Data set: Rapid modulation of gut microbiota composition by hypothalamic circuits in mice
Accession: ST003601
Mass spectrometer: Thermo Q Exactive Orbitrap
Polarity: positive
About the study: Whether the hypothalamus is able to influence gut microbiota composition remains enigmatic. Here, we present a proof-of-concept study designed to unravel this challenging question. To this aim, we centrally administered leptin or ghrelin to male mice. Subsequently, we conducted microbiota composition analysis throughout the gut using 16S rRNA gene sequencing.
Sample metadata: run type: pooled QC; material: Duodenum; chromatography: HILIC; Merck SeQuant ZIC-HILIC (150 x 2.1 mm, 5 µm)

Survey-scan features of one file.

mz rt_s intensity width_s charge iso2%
162.1124 626 6.4e8 13 1 1
95.0604 626 9.4e6 29 - -
141.1134 626 6.1e6 22 1 2
255.0972 626 4.5e6 13 - -
175.1076 626 2.1e6 13 - -
105.0423 626 1.8e6 22 1 -
122.0270 626 1.5e6 13 - -
83.0604 629 8.9e7 32 - -
81.0448 629 2.3e7 32 - -
368.0939 629 4.3e6 13 - -
162.1181 629 3.8e6 19 - -
146.0811 629 2.5e6 22 - -
74.0964 629 2.2e6 19 - -
156.0720 629 1.8e6 44 - -
311.0725 629 1.6e6 13 - -
267.1335 629 1.6e6 13 - -
138.0549 629 1.6e6 13 - -
176.1133 629 1.5e6 51 - -
162.1066 632 5.6e6 13 - -
162.1049 632 5.5e6 19 - -
162.1195 632 4.9e6 19 - -
127.1229 632 4.9e6 13 1 -
163.1097 632 2.9e6 19 - -
64.0160 632 2.7e6 13 1 -
162.1026 632 1.9e6 16 - -
162.1671 632 1.8e6 13 - -
162.1215 632 1.8e6 22 - -
137.0457 632 1.4e6 145 - -
79.9894 635 4.5e6 19 - -
162.1056 635 3.7e6 16 - -
125.9378 639 1.1e7 13 - -
81.9877 639 3.5e6 13 1 -
79.9897 642 1.7e8 22 - -
200.0683 642 1.6e7 13 1 7
62.0603 642 7.8e6 9 1 -
74.0601 642 5.2e6 13 - -
123.0552 642 4.8e6 13 1 -
61.0399 642 2.0e6 13 - -
126.0549 642 1.8e6 13 - -
122.9245 648 3.6e7 16 1 16
206.8858 648 1.2e7 13 1 20
290.8468 648 6.5e6 13 1 28
374.8082 648 1.6e6 13 - -
133.1052 651 3.4e6 73 - -
79.9897 655 1.5e8 13 1 11
201.9336 655 1.5e7 10 - -
126.0219 658 2.3e8 13 1 5
143.0485 658 4.0e7 13 - -
163.9777 658 3.0e7 13 - -
167.0484 658 8.0e6 13 - -
83.0604 661 6.8e7 13 - -
122.0844 661 3.0e6 64 - -
229.1545 664 4.7e6 16 1 -
132.0655 664 3.0e6 13 - -
74.0964 664 2.1e6 38 - -
130.0863 664 1.7e6 35 - -
130.1590 664 1.7e6 234 - -
162.0760 664 1.3e6 13 1 -
217.1294 668 1.6e7 13 - -
148.0967 668 1.5e6 16 - -
90.0550 671 3.0e8 19 1 -
120.0655 671 3.2e7 13 1 -
94.0620 671 5.7e6 13 - -
125.0760 671 3.9e6 13 - -
74.0600 671 2.1e6 22 - -
217.1544 671 2.1e6 10 - -
81.0447 674 2.0e7 35 - -
170.0325 674 3.2e6 16 - -
131.0816 674 1.6e6 19 - -
132.0849 674 1.4e6 16 - -
132.0768 677 1.5e9 13 1 -
263.1459 677 9.1e7 13 1 -
83.0604 677 7.0e7 22 1 -
133.0799 677 6.3e7 13 1 -
133.0737 677 1.6e7 13 1 -
154.0585 677 5.8e6 16 1 -
241.1543 677 2.1e6 29 1 -
264.1427 677 1.6e6 13 - -
132.1180 680 2.2e6 16 - -
247.0574 680 1.7e6 9 - -
90.0551 683 1.8e8 13 1 -
64.0160 683 5.7e6 13 - -
144.1019 683 1.3e6 16 - -
110.0270 687 1.3e7 13 1 5
161.0920 687 5.1e6 13 1 -
189.1233 687 2.2e6 13 - -
105.0423 690 3.6e6 16 - -
74.0965 690 2.3e6 19 - -
100.0756 690 1.3e6 61 - -
148.0604 693 8.3e7 10 1 -
83.0604 693 5.9e7 26 - -
118.0611 693 7.3e6 10 - -
130.0499 693 6.3e6 10 - -
64.0159 693 5.5e6 10 - -
74.0601 693 4.1e6 22 - -
154.0741 693 2.2e6 10 - -
308.0907 696 1.1e7 13 1 -
330.0726 696 5.5e6 13 - -
265.1114 696 3.6e6 19 1 3
352.0546 696 3.1e6 10 - -
192.0242 696 2.0e6 13 - -
374.0365 699 2.3e6 13 - -
64.0160 703 1.3e8 19 1 -
158.9641 703 8.5e7 13 1 1
90.9766 703 8.2e7 16 1 -
226.9513 703 7.5e7 13 1 1
294.9386 703 2.9e7 13 1 2
132.0032 703 2.7e7 16 1 -
362.9260 703 1.9e7 13 1 2
430.9135 703 1.2e7 13 1 2
498.9010 703 7.1e6 13 1 -
106.0456 703 5.8e6 19 1 -
566.8884 703 4.9e6 13 1 -
634.8758 703 2.9e6 13 - -
136.0481 703 2.7e6 42 1 -
172.9797 703 2.5e6 13 - -
702.8633 703 1.9e6 13 - -
240.9669 703 1.6e6 13 - -
308.9541 703 1.3e6 13 - -
231.1702 706 1.3e6 13 - -
191.0402 709 4.3e6 10 - -
259.0275 709 1.5e6 13 - -
147.0764 712 1.0e7 13 1 -
120.0032 712 4.5e6 13 - -
130.0499 712 2.1e6 13 - -
90.0550 715 3.3e7 54 1 -
132.1019 715 2.6e7 61 1 -
81.0448 715 1.9e7 26 - -
116.0706 715 7.6e6 64 - -
83.0604 719 6.1e7 45 - -
76.0394 719 2.1e7 22 1 -
133.0608 722 1.4e7 13 1 -
106.0499 722 1.0e7 16 1 -
79.9898 722 1.3e6 87 1 -
114.0662 728 5.4e7 225 - -
95.0604 728 7.4e6 64 - -
134.0447 728 4.0e6 16 1 -
84.0638 728 2.7e6 22 - -
100.0757 728 1.4e6 22 - -
122.0844 732 1.4e6 19 - -
361.1826 738 3.2e6 13 - -
81.0448 741 1.9e7 42 - -
64.0160 744 5.4e6 32 - -
177.0869 751 1.3e6 16 - -
166.0862 754 7.4e6 45 1 -
139.1190 754 1.7e6 42 - -
137.0458 754 1.5e6 29 - -
122.0844 754 1.3e6 48 - -
176.1029 757 1.2e7 13 1 -
198.0849 757 3.4e6 10 - -
159.0764 757 2.3e6 13 1 -
83.0604 760 6.0e7 32 - -
216.0631 763 2.4e7 13 1 -
238.0449 763 1.5e6 16 - -
242.1149 763 1.3e6 13 1 -
81.0448 773 1.9e7 19 - -
115.0695 773 2.4e6 164 - -
100.0757 773 1.8e6 51 - -
144.9821 773 1.4e6 109 - -
74.0965 776 2.4e6 77 - -
303.1448 780 3.6e6 13 1 -
269.1605 799 9.0e6 13 1 -
64.0160 799 3.1e6 29 - -
100.0757 799 1.9e6 19 - -
83.0604 802 6.6e7 13 - -
81.0448 802 1.8e7 26 - -
258.1100 808 5.9e8 13 1 1
83.0603 808 8.0e7 16 1 -
515.2128 808 3.8e7 13 1 3
280.0916 808 1.1e7 19 1 2
537.1945 808 4.5e6 13 1 4
772.3154 808 2.6e6 13 - -
259.1076 808 2.0e6 13 - -
296.0653 808 1.9e6 16 1 8
184.0731 808 1.9e6 13 - -
124.9991 808 1.8e6 13 - -
64.5264 808 1.5e6 13 - -
84.0637 812 3.9e6 58 - -
118.0862 815 3.3e6 48 - -
81.0448 818 1.8e7 13 - -
132.0767 821 1.4e6 65 1 -
269.1605 821 1.3e6 13 1 -
64.0160 834 2.6e6 35 - -
81.0448 837 1.7e7 16 - -
90.0550 837 6.0e6 39 - -
100.0756 837 1.9e6 48 - -
144.9821 837 1.5e6 35 - -
95.0604 850 6.2e6 19 - -
74.0965 853 2.6e6 13 - -
81.0448 857 1.8e7 49 - -
64.0160 857 2.7e6 33 - -
74.0965 863 2.8e6 26 - -
118.0862 863 2.7e6 23 - -
100.0756 863 2.0e6 52 - -
144.9821 863 1.4e6 49 - -
184.0733 879 1.6e8 16 1 1
367.1389 879 2.3e7 16 1 2
550.2050 879 1.3e6 16 1 -
95.0603 883 6.8e6 29 - -
206.0551 883 4.5e6 19 1 1
184.0648 883 1.3e6 16 - -
83.0604 886 6.6e7 42 1 -
90.0549 886 5.4e6 39 - -
116.0705 886 1.8e6 142 - -
130.1590 886 1.5e6 110 - -
198.1236 889 1.3e6 16 - -
81.0448 892 1.7e7 16 - -
255.1449 896 3.6e6 16 1 -
322.1870 896 1.5e6 16 1 -
166.0862 896 1.4e6 13 - -
95.0604 899 6.0e6 13 - -
132.1019 899 4.6e6 19 - -
203.1502 899 4.5e6 13 1 1
288.2027 918 1.9e6 33 1 -
319.1397 921 1.5e6 16 1 -
81.0448 925 1.6e7 71 1 -
95.0604 925 5.9e6 36 - -
64.0160 925 2.3e6 23 - -
144.9821 925 1.5e6 84 - -
292.2016 931 3.1e6 13 1 -
74.0965 935 3.0e6 46 - -
260.1966 935 1.7e6 16 1 -
90.0550 938 4.2e6 55 - -
100.0757 938 2.1e6 39 - -
132.1019 947 4.5e6 90 - -
74.0965 947 3.1e6 29 - -
130.1590 947 1.5e6 32 - -
260.1966 960 1.5e6 13 1 -
259.0856 963 1.4e6 13 1 -
83.0604 970 5.9e7 42 1 -
156.0768 970 5.3e7 16 1 -
81.0448 970 1.6e7 19 - -
165.0879 970 1.3e7 16 - -
95.0603 970 5.9e6 35 - -
90.0549 970 3.9e6 29 - -
178.0586 970 2.2e6 16 - -
110.0713 970 1.8e6 16 1 -
130.1590 970 1.5e6 38 - -
175.1189 992 5.5e7 13 1 -
81.0448 992 1.5e7 29 1 1
95.0603 992 5.3e6 26 - -
185.1271 992 2.9e6 13 - -
64.0160 992 2.6e6 13 - -
83.0603 995 5.9e7 26 1 -
227.1137 1008 3.1e6 13 1 -
81.0448 1015 1.3e7 13 - -
147.1128 1018 2.7e7 13 1 -
130.0862 1018 4.4e6 13 1 -
74.0965 1018 3.1e6 26 - -
179.1283 1018 2.8e6 16 2 -
84.0637 1018 2.4e6 22 - -
105.0423 1018 2.0e6 39 - -
155.1269 1018 1.8e6 13 - -
357.2491 1018 1.3e6 13 1 -
83.0604 1031 4.3e7 29 - -
90.0550 1034 3.3e6 19 - -
74.0965 1034 3.0e6 16 - -
83.0604 1040 3.8e7 13 - -
81.0448 1040 1.3e7 23 - -
133.0971 1040 1.6e6 16 1 -
189.1597 1044 2.8e6 13 1 -
90.0550 1050 3.4e6 49 - -
74.0965 1053 3.2e6 26 - -
83.0604 1069 4.5e7 26 1 -
81.0448 1069 1.4e7 39 - -
74.0965 1069 3.5e6 26 - -
64.0160 1069 2.4e6 16 - -
83.0604 1079 4.6e7 32 - -
151.6255 1082 1.8e6 13 2 -
74.0965 1086 3.3e6 10 - -
189.1345 1092 1.9e6 13 1 -
81.0448 1102 1.3e7 32 - -
64.0160 1102 2.5e6 19 - -
105.0423 1102 2.4e6 274 - -
130.1590 1102 1.6e6 32 - -
83.0603 1115 4.1e7 22 1 -
100.0756 1115 2.3e6 87 - -
81.0448 1118 1.3e7 16 - -
132.1018 1127 1.5e7 13 1 -
118.0861 1127 4.8e6 13 - -
74.0964 1127 3.7e6 61 - -
116.0705 1127 2.4e6 13 - -
166.0862 1127 1.6e6 422 - -
76.0393 1127 1.4e6 51 - -
84.0637 1130 2.0e6 16 - -
90.0549 1134 7.8e6 22 1 1
83.0603 1150 4.1e7 51 - -
81.0448 1150 1.3e7 19 1 -
95.0603 1150 4.5e6 132 - -
74.0964 1150 4.0e6 29 - -
64.0160 1150 2.3e6 26 - -
90.0550 1153 5.1e6 19 - -
126.1025 1153 1.6e6 16 1 -
188.1756 1169 2.2e6 16 1 -
83.0603 1182 4.2e7 32 1 -
74.0965 1182 4.4e6 39 - -
64.0160 1182 2.4e6 112 - -
88.0757 1182 1.3e6 36 - -
81.0448 1185 1.2e7 55 1 1
100.0756 1185 2.6e6 84 - -
112.0869 1201 5.5e6 10 1 -
83.0604 1217 4.0e7 42 - -
74.0965 1217 4.8e6 39 1 -
90.0550 1217 2.8e6 45 - -
130.1590 1217 2.0e6 351 1 -
88.0757 1217 1.4e6 32 - -
90.0913 1217 1.3e6 595 - -
167.0127 1237 2.9e6 42 1 1
95.0604 1249 4.3e6 29 - -
100.0757 1249 2.6e6 19 - -
88.0757 1253 1.3e6 22 - -
74.0965 1259 4.4e6 45 1 -
83.0604 1265 3.2e7 13 1 -
81.0448 1265 1.1e7 16 - -
90.0549 1269 3.1e6 49 - -
83.0603 1272 4.0e7 39 1 -
81.0448 1275 1.3e7 49 1 -
95.0603 1275 4.5e6 91 - -
74.0965 1275 4.2e6 13 - -
88.0757 1275 1.3e6 42 - -
64.0160 1291 2.4e6 36 - -
83.0603 1295 4.2e7 13 - -
83.0604 1301 3.5e7 13 - -
89.1073 1304 1.6e6 10 1 -
81.0448 1320 1.2e7 39 - -
83.0604 1349 3.9e7 42 - -
64.0160 1353 2.4e6 39 - -
74.0964 1362 4.1e6 23 - -
83.0603 1378 4.2e7 32 1 -
81.0448 1378 1.2e7 48 - -
88.0757 1378 1.3e6 87 - -
74.0964 1382 4.2e6 22 - -
64.0160 1382 2.4e6 16 - -
64.0160 1388 1.9e6 16 - -
74.0965 1391 3.3e6 19 - -
146.1651 1395 1.5e6 145 1 -
83.0603 1398 3.9e7 29 1 -
95.0603 1404 3.9e6 26 - -
81.0448 1407 1.1e7 16 - -
90.0549 1407 2.4e6 42 - -
74.0965 1414 3.1e6 22 - -
184.9855 1430 1.5e6 42 1 -
95.0604 1449 4.1e6 16 - -
84.0637 1449 2.0e6 13 - -
74.0964 1456 4.2e6 48 - -
83.0603 1459 4.5e7 42 1 -
100.0756 1459 2.5e6 109 - -
95.0603 1468 4.9e6 36 - -
74.0965 1468 4.0e6 13 - -
64.0160 1468 2.5e6 106 - -
130.1590 1468 1.6e6 23 - -
83.0603 1472 4.6e7 16 - -
74.0965 1475 3.9e6 16 - -
83.0604 1478 4.1e7 13 - -
90.0549 1478 2.1e6 16 - -
74.0964 1501 3.4e6 32 - -
81.0448 1504 1.4e7 48 1 1
144.9821 1504 1.9e6 483 - -
130.1590 1504 1.4e6 29 - -
95.0603 1507 5.2e6 32 - -
83.0603 1513 5.6e7 42 - -
90.0549 1529 2.6e6 32 - -
100.0756 1529 2.2e6 29 - -
81.0448 1533 1.6e7 32 1 1
105.0423 1533 2.9e6 186 1 -
84.0636 1533 2.8e6 29 - -
74.0965 1545 2.4e6 22 - -
83.0603 1549 5.4e7 35 - -
64.0160 1552 2.6e6 16 - -
100.0756 1558 2.3e6 32 - -
107.9668 1571 1.4e6 243 - -
95.0604 1574 6.5e6 22 - -
64.0160 1574 2.1e6 13 - -
74.0965 1584 2.0e6 67 - -
83.0603 1587 5.4e7 42 - -
81.0448 1587 1.8e7 58 1 -
105.0423 1587 2.7e6 147 - -
64.0160 1587 2.6e6 35 - -
100.0756 1590 2.5e6 54 - -
90.0549 1590 2.0e6 51 - -
132.1019 1590 1.8e6 58 - -
83.0603 1600 5.9e7 29 1 -
95.0603 1629 7.6e6 67 1 -
100.0756 1632 3.4e6 150 - -
81.0448 1651 1.8e7 70 - -
132.1019 1651 1.9e6 74 - -
83.0603 1661 7.5e7 51 1 -
90.0549 1661 2.2e6 54 - -
81.0448 1664 1.9e7 26 1 -
95.0603 1664 8.2e6 125 - -
144.9821 1664 2.1e6 289 - -
182.9851 1664 1.8e6 285 - -
74.0965 1667 1.3e6 38 - -
64.0160 1683 2.0e6 35 - -
83.0603 1689 8.7e7 13 1 -
84.0807 1693 1.8e6 51 - -
105.0424 1702 1.6e6 29 - -
83.0603 1705 9.8e7 35 - -
81.0448 1705 1.8e7 32 1 -
84.0807 1705 2.0e6 23 - -
